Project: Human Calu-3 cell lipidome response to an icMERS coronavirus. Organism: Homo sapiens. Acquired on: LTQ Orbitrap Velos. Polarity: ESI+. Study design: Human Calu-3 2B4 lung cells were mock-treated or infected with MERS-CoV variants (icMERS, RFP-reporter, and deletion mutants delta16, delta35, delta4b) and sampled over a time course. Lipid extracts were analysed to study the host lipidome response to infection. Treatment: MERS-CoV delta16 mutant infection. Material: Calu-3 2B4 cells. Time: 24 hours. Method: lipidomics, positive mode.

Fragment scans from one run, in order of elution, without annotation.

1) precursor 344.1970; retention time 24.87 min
106.1312 2
109.0713 1
125.1057 1
135.1529 1
189.0266 1
189.9799 1
196.1792 1
205.1480 1
217.0905 5
218.2072 4
232.0532 2
241.2799 2
245.2530 7
246.1702 2
259.0632 1
263.2132 10
278.2784 2
280.2563 21
283.2881 2
285.1390 1
286.1694 2
287.0885 1
301.2482 2
302.2765 1
313.8340 1
326.2837 12
327.2928 11
341.2577 1
342.1954 1
344.1992 100

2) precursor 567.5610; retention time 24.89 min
249.2252 11
283.2929 80
284.2952 100
285.2550 93
286.2006 37
305.2238 6
309.2040 6
311.2003 6
323.1811 6
328.2710 6
338.3016 5
343.4091 5
365.3030 6
377.3158 6
393.2487 6
435.3378 15
449.4832 8
453.4135 6
465.5268 5
467.4125 8
477.5751 19
481.5115 5
493.4505 18
495.4758 63
506.3472 9
507.4596 40
509.4398 16
511.4891 5
525.3394 6
529.4642 6
531.3175 15
535.5544 10
537.3069 6
549.5345 90
550.5116 11
558.3958 5

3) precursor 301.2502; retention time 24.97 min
161.1180 2
301.2516 100

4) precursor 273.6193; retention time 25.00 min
97.1249 7
130.0412 7
136.1081 16
150.1558 10
159.0810 6
161.1611 22
165.1147 18
167.0293 7
175.2279 12
178.1151 5
189.1492 4
192.1100 18
199.2178 13
201.1671 8
203.1307 15
209.2125 8
213.2326 14
214.2575 6
216.1358 7
217.2417 58
218.0419 7
229.2409 13
231.1699 79
232.2576 22
238.2577 7
246.2110 29
249.0995 6
255.2527 92
256.2142 100
257.1772 56
264.7451 24

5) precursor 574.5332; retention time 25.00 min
293.2631 100
293.7642 34
302.2681 9
433.8981 20
434.4000 10

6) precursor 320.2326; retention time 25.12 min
114.0514 5
123.0871 17
135.0787 4
151.0486 7
156.1663 6
179.1529 9
184.0983 5
191.0886 4
192.1573 5
205.2048 6
210.2272 6
219.2234 7
222.2241 6
224.2520 10
228.2095 5
236.1654 14
238.2330 6
240.1930 4
243.2915 5
250.2211 5
258.2823 7
260.2164 8
263.1635 12
264.1511 15
274.3276 10
277.1678 7
278.2835 9
285.2769 41
292.3008 7
301.3081 13
302.2465 42
303.2525 100

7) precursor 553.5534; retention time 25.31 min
270.2119 31
271.2335 56
272.2162 26
282.2439 51
283.2301 100
284.2196 55

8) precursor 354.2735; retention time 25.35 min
95.0037 4
97.0971 5
103.0639 69
109.1107 11
123.0437 8
139.1374 4
151.1590 11
152.0804 7
165.0506 5
175.0366 41
194.2342 4
266.2075 5
266.9928 100
269.0066 7
276.2990 5
280.2706 4
284.9927 25
294.0875 12
310.3037 4
318.3607 18
319.3015 15
326.3604 65
335.7140 13
336.3787 76
337.2998 59
339.1029 9

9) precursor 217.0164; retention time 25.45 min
119.0513 6
128.9162 11
133.0349 13
147.1484 12
149.1157 16
155.0788 57
157.0015 69
161.1514 15
172.9953 47
175.0021 24
176.0322 10
189.0975 7
198.1591 4
199.0645 100
200.1971 8

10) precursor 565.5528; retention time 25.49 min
282.2909 56
283.2974 100
284.3062 52

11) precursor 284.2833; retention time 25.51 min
248.2038 63
249.1921 15
266.2256 100
267.2167 28

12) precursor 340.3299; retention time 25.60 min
102.1131 5
171.9599 11
183.0066 4
185.9828 9
200.0719 5
228.0769 5
237.1566 4
240.2321 5
242.1489 12
252.2346 5
254.2700 4
266.2480 9
267.3316 6
269.2089 35
270.1844 6
271.3021 5
280.1809 5
281.2087 7
284.2211 5
287.2373 11
298.2731 12
304.3371 4
305.3262 5
310.3395 9
322.3146 100
323.2641 37

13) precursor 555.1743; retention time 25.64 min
270.2820 6
271.2916 15
272.2870 20
273.1786 11
274.0730 15
282.3183 9
283.3470 36
284.2922 40
285.2670 21
291.1902 5
309.1610 6
311.2350 7
325.2603 6
327.1750 4
353.3285 7
354.2906 4
367.2337 7
372.3114 6
383.3097 4
414.4912 78
423.2968 6
433.4025 7
442.2009 5
465.3474 5
469.9320 4
495.3542 25
520.1494 15
521.3962 6
536.5067 22
537.4860 100
538.4667 39
546.9579 7

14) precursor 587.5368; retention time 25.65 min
220.9859 16
254.2720 14
352.8458 14
361.7641 16
444.6948 17
451.8229 18
452.7811 13
464.5107 13
531.2588 100
532.2656 24
558.1741 14

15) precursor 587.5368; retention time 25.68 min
282.2903 26
289.2614 13
306.2520 48
321.3432 6
334.1395 6
370.3226 9
396.2127 7
399.4592 6
429.2848 6
446.5291 29
453.2487 7
457.3754 10
467.2838 7
470.3670 11
476.4387 7
485.4438 7
489.2996 6
490.4570 6
499.3824 16
500.4559 8
501.4835 7
503.1202 6
513.4125 9
527.3182 12
528.1883 9
529.5477 7
530.5951 16
531.3190 100
532.3465 30
545.2770 9
546.8613 6
551.7488 24
568.3976 9
569.4127 99
570.4760 50
579.3907 7

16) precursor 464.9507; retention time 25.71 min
90.9724 44
140.9859 48
153.0517 92
184.8036 39
188.7854 45
195.0992 58
208.1501 69
253.8245 50
257.9637 45
259.8125 47
270.2396 84
296.0558 43
310.3071 63
313.2721 85
333.2794 70
380.7739 45
384.1830 76
391.3161 100
393.3353 64
405.3336 70
430.3818 71
446.3982 63
464.9470 67

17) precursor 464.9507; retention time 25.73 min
132.9949 4
221.1050 4
311.2683 5
333.3013 7
349.2382 8
363.2895 9
377.3342 10
391.3442 22
392.4193 7
393.4193 10
404.2935 9
405.2940 40
406.3429 5
407.3182 8
409.3379 8
419.4117 9
422.3922 4
429.3712 17
430.2763 8
446.3191 48
447.3514 100
448.3624 16

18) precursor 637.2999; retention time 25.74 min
184.0726 5
337.0228 13
353.1864 9
356.2018 4
393.0850 24
469.1161 7
525.1770 50
581.2393 100
637.2916 7

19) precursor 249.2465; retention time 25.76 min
100.1124 2
121.1014 3
122.1039 4
135.1149 3
136.1193 6
151.1388 4
163.8214 3
164.1507 4
178.1683 4
179.1688 4
189.9829 2
193.1840 3
249.2489 100

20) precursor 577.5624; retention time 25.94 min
265.2051 6
270.3186 4
282.3195 9
291.2385 6
296.2364 100
308.2547 36
360.2099 4
435.9955 5
442.2609 6
503.5490 5
517.3803 13
518.4813 6
559.4955 29
560.4489 19

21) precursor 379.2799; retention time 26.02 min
137.1040 5
151.1174 5
163.1812 5
203.1704 4
251.3027 6
263.1833 7
267.1359 4
277.3185 5
279.2303 4
291.2603 9
319.3077 14
320.3204 19
321.3980 5
323.3584 11
333.3293 5
334.3601 5
337.3497 6
343.3174 9
361.3373 100
362.3225 14

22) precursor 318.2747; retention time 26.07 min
97.0261 10
109.0473 15
111.1028 15
123.0954 12
149.0789 35
150.0245 14
174.1889 10
177.0714 11
189.1516 11
191.1147 10
205.2185 17
207.2239 15
208.9894 27
211.2436 9
216.0672 11
219.1096 11
220.1429 9
221.2395 14
229.9939 11
233.2913 10
234.2293 17
246.0123 9
255.1301 8
257.9647 14
258.9618 20
260.1559 27
261.1847 20
262.2482 15
263.1786 21
274.1553 16
276.1358 9
282.2352 11
283.2063 16
290.2667 8
300.2633 100
301.2012 87

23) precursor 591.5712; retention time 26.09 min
273.2749 6
282.2489 31
283.2619 31
291.3358 9
292.2376 15
293.1764 6
296.2629 42
308.2581 27
309.2500 100
310.2751 57
327.2249 7
396.2186 41
397.1349 29
420.4859 6
433.4828 5
449.4807 7
450.9162 10
459.3567 10
503.5641 8
504.4242 6
507.1439 10
510.1971 6
529.2590 8
531.4053 18
532.4515 19
533.4013 17
534.4973 6
547.4935 10
548.4606 7
555.3947 13
556.5689 5
573.5229 83
574.4842 63
575.4738 15
581.8192 6
583.6326 9

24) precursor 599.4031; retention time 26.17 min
219.1737 93
220.1772 100
221.1801 38

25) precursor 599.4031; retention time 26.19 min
219.0876 80
220.0758 100
221.0942 45
526.2086 4
581.6526 12
582.4091 27

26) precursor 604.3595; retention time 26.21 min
165.9423 64
167.0161 21
183.9688 12
220.1413 10
221.2339 11
304.3649 8
307.0472 13
321.1875 47
322.2071 30
323.2378 22
335.1281 12
384.1934 50
385.2879 100
386.2272 83
387.4042 6
432.0444 6
441.4306 10
446.4144 7
447.3181 6
455.4876 6
463.3944 7
517.2318 11
519.2939 15
520.2139 12
522.5724 6
528.3577 6
543.9891 7
544.5896 15
545.6821 13
546.3345 28
547.4506 6
560.6788 7
572.4304 7
585.5728 8
586.4793 48
587.4192 57

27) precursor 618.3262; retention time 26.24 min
99.9479 7
117.9920 7
128.9527 16
159.8281 6
161.2015 7
167.1450 6
249.1561 6
274.0580 7
314.2417 37
327.2251 25
329.2881 7
336.1848 100
337.1880 25
349.1733 16
429.7386 7
533.3788 9
618.3275 74

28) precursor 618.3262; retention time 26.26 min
309.2312 5
311.0934 8
314.3033 37
327.2132 9
335.2801 7
336.2749 100
337.2856 19
347.2148 13
349.2147 21
385.3119 6
390.3669 8
424.3387 7
501.2791 6
504.5590 5
512.5319 5
518.8779 5
529.8843 5
530.5619 6
531.5557 5
533.3672 24
534.2777 10
544.4012 9
555.7730 6
556.7134 5
557.4715 10
558.4084 21
559.4964 15
560.5233 11
562.5277 14
571.7239 5
573.7380 6
576.4232 5
590.8749 5
599.7329 19
600.5249 47
601.5054 27

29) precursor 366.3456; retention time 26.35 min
109.0933 8
123.0940 10
124.0182 9
128.0414 5
165.2054 5
166.1349 4
206.1695 5
212.2639 9
223.1759 4
226.1591 7
237.1076 4
240.2402 16
254.2080 11
255.1020 5
265.1323 4
268.2716 15
279.1691 6
296.2899 9
304.2842 4
306.1757 13
307.2509 6
308.3232 12
309.1348 4
310.2184 16
311.1630 6
324.3499 23
330.3864 16
331.1854 4
338.3702 9
348.2811 100
349.2836 32

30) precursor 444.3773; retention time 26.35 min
311.2935 100

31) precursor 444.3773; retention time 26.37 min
177.0312 8
257.2847 6
285.2946 6
304.3100 9
311.3021 100
326.3333 6
327.3127 6
328.2090 6
359.0631 8
363.1506 4
384.3761 18
386.3841 5
388.2811 5
408.3405 4
426.2540 44
427.3658 41

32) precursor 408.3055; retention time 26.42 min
220.1100 15
221.1348 90
222.1809 20
248.1433 11
249.1524 31
250.1459 100
266.1735 77
267.1290 9
294.1402 7
334.3471 7
348.2109 6
362.3324 63
390.3904 10
391.4253 4
406.3349 26

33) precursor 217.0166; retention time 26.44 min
111.1042 5
119.1327 4
129.0844 4
133.0043 8
135.0859 5
155.0349 44
157.1564 100
157.9330 5
161.1890 19
173.0250 47
175.0953 31
176.0419 18
199.0746 88
200.0218 4

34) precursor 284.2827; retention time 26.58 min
248.2133 58
249.1807 13
266.2290 100
267.2092 24

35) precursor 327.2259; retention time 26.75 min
197.0421 5
250.9851 31
253.1361 5
255.1600 16
267.1759 9
291.3406 10
309.2823 100
310.3042 7

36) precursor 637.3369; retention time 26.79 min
165.0308 13
241.0621 7
297.1242 12
353.1866 98
393.0855 4
525.1542 6
525.2216 24
581.2827 93
637.3403 100

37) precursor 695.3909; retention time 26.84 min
353.1866 16
525.2087 4
581.2765 38
637.3392 100
695.3890 11

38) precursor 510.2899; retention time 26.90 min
167.9390 11
449.3387 100
450.3527 7
492.4724 5
493.5291 6

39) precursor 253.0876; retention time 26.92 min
59.0514 28
109.0000 6
122.9817 5
137.0931 6
138.0613 9
151.1018 10
168.9177 7
177.1359 4
179.2327 6
183.1609 4
189.2165 5
193.0520 40
194.2268 5
194.9669 55
196.1938 20
197.0648 4
207.0844 10
210.9052 45
217.1559 11
218.1870 8
235.0624 100
236.1625 23

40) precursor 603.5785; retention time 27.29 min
273.2534 9
291.2665 16
296.3058 37
308.2607 100
543.4514 5
545.3043 9
585.4183 13
586.4163 5
